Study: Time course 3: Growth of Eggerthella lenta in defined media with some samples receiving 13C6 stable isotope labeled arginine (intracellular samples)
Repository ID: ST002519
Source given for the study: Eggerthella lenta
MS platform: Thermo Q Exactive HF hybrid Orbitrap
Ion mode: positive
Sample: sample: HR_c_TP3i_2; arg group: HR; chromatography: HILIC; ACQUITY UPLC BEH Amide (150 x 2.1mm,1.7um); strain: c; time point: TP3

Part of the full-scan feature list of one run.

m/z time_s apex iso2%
173.092 493 1.4e5 -
182.082 493 7.2e4 -
585.080 493 5.4e4 -
293.944 493 4.8e4 -
101.107 494 2.1e5 -
102.128 494 2.1e5 -
235.150 494 1.9e5 -
61.040 494 1.0e5 -
305.070 494 8.6e4 -
214.126 494 7.7e4 -
184.072 494 7.3e4 -
200.074 494 4.0e4 -
190.123 494 3.9e4 -
295.044 494 3.9e4 -
100.112 494 1.5e5 -
77.039 495 6.5e5 -
238.124 495 5.7e5 -
231.130 495 5.4e4 -
170.118 495 4.4e4 -
120.081 495 2.8e5 -
198.177 495 2.1e5 -
105.045 495 1.8e5 -
219.991 495 1.4e5 -
233.107 495 1.4e5 -
125.071 495 9.8e4 -
148.043 495 6.5e4 -
213.207 495 6.1e4 -
218.153 495 5.2e4 -
161.092 496 1.4e5 -
241.972 496 1.1e5 -
197.168 496 9.1e4 -
192.102 496 5.5e4 -
233.122 496 5.4e4 -
196.187 496 5.2e4 -
214.039 496 4.5e4 -
274.274 496 4.3e4 -
453.786 496 4.3e4 -
150.128 496 4.0e4 -
198.160 496 4.0e4 -
196.181 497 1.6e5 -
215.105 497 9.8e4 -
198.196 497 5.8e4 -
263.955 497 5.8e4 -
78.042 497 5.0e4 -
214.067 497 2.5e5 -
140.144 497 6.9e4 -
60.045 498 3.3e5 -
195.123 498 4.5e4 -
250.178 498 4.1e4 -
102.128 499 1.9e5 -
76.039 499 1.5e5 -
214.033 499 3.5e5 -
95.049 499 2.4e5 -
111.092 499 2.3e5 -
120.003 499 8.3e4 -
231.103 499 7.5e4 -
213.975 499 5.0e4 -
220.170 499 4.2e4 -
628.385 499 4.1e4 -
180.125 500 4.1e5 -
197.947 500 1.0e5 -
214.123 500 9.6e4 -
214.129 500 7.5e4 -
214.046 500 7.4e4 -
142.098 500 5.2e4 -
214.018 500 5.1e4 -
165.064 500 4.1e4 -
214.027 500 8.6e4 -
233.122 500 5.8e4 -
216.073 500 4.2e4 -
247.129 501 7.4e4 -
199.975 501 4.2e4 -
60.045 502 3.6e5 -
214.149 502 3.1e5 -
253.161 502 6.1e4 -
365.106 502 5.0e4 -
200.074 502 4.9e4 -
198.177 504 2.2e5 -
214.060 504 1.1e5 -
157.084 504 4.9e4 -
215.077 504 4.3e4 -
214.145 504 3.0e5 -
214.039 504 5.9e4 -
196.218 504 5.6e4 -
70.065 505 2.6e5 -
214.064 506 1.5e5 -
319.114 506 9.4e4 -
214.109 506 3.3e5 -
494.812 506 2.5e5 -
88.076 506 1.9e5 -
196.180 506 1.5e5 -
196.188 506 6.2e4 -
453.786 506 5.5e4 -
492.818 506 5.2e4 -
470.813 506 4.4e4 -
215.151 506 4.3e4 -
183.989 506 4.2e4 -
60.045 507 3.1e5 -
95.049 507 2.6e5 -
90.977 507 8.8e4 -
